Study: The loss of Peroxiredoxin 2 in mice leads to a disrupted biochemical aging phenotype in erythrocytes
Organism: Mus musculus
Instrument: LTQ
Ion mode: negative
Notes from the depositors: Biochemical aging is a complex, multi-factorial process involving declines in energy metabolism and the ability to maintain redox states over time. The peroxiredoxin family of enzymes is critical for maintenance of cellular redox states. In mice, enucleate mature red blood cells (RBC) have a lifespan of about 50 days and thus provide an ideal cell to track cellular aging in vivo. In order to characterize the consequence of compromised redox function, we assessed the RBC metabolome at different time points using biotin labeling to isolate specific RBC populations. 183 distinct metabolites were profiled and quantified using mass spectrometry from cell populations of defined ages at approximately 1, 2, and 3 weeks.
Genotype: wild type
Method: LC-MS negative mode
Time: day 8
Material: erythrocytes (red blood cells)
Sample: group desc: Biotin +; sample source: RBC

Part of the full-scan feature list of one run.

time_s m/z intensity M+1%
339 861.5 1.8e4 -
339 496.4 1.3e4 -
340 283.3 6.2e6 19
340 566.9 3.1e5 30
340 328.9 5.4e4 36
340 600.8 3.0e4 -
340 151.1 2.0e4 -
340 353.4 1.4e4 -
340 190.4 1.3e4 -
340 372.5 1.7e4 -
340 842.1 2.6e4 -
340 333.5 2.5e4 -
340 222.2 1.4e4 -
341 407.3 2.1e4 -
341 405.5 2.1e4 -
341 349.3 1.4e4 -
342 106.1 3.3e4 -
342 648.7 2.9e4 -
342 775.1 1.5e4 -
342 496.8 4.4e4 23
342 453.3 3.8e4 33
342 517.5 2.4e4 -
342 309.4 2.3e4 -
342 514.5 2.3e4 41
342 469.2 1.3e4 44
342 835.4 3.9e4 -
343 856.0 4.4e4 73
343 859.5 2.1e4 -
343 417.4 2.0e4 -
343 668.6 1.5e4 -
343 762.6 1.4e4 -
343 330.7 2.3e4 -
344 219.2 1.7e5 18
344 834.4 6.9e4 -
344 793.6 1.5e4 -
344 331.3 1.2e5 29
344 355.2 2.4e4 35
344 627.3 1.4e4 -
344 334.6 3.4e4 -
344 836.4 1.3e4 -
345 478.3 2.2e4 36
346 763.1 3.8e4 -
346 293.2 2.7e4 20
346 528.3 2.2e4 32
346 339.4 2.1e4 -
346 861.0 1.9e4 -
346 777.0 5.6e4 -
346 171.2 1.7e4 -
347 297.4 3.5e4 25
347 245.3 3.5e4 -
347 443.2 2.6e4 40
347 776.1 3.6e4 -
347 654.4 1.8e4 34
347 106.2 3.8e4 -
347 329.4 1.5e4 -
348 536.5 3.3e4 -
348 860.1 2.5e4 -
348 299.4 1.7e4 -
348 760.7 3.7e4 -
348 778.1 2.7e4 -
348 739.5 1.3e4 -
348 565.6 1.3e4 48
349 846.2 1.6e4 -
349 710.8 4.3e4 27
349 773.7 1.5e4 -
349 478.3 3.4e4 -
349 761.4 3.1e4 -
349 738.5 2.6e4 -
349 537.5 1.3e4 50
350 564.6 2.8e4 -
350 764.1 1.5e4 -
350 774.9 5.3e4 -
350 875.6 2.8e4 -
350 559.5 2.8e4 59
350 718.6 2.3e4 -
351 406.5 2.4e4 -
351 855.8 1.4e4 -
351 593.9 1.3e4 -
351 874.6 4.9e4 -
351 172.4 3.4e4 -
351 762.5 2.2e4 -
351 776.4 2.2e4 -
351 459.4 1.5e4 -
352 654.7 1.6e4 -
352 350.6 8.4e4 26
352 349.6 2.6e4 -
353 636.9 2.9e4 -
353 860.6 2.2e4 -
353 328.8 1.4e4 -
354 810.4 1.9e5 45
354 862.1 1.8e4 -
354 789.5 2.5e4 -
354 792.5 1.7e4 -
354 637.9 1.4e4 -
354 620.6 2.0e4 -
354 861.1 1.8e4 -
355 445.4 1.2e5 -
355 311.4 1.1e5 21
355 124.1 4.8e4 -
355 668.5 1.6e4 -
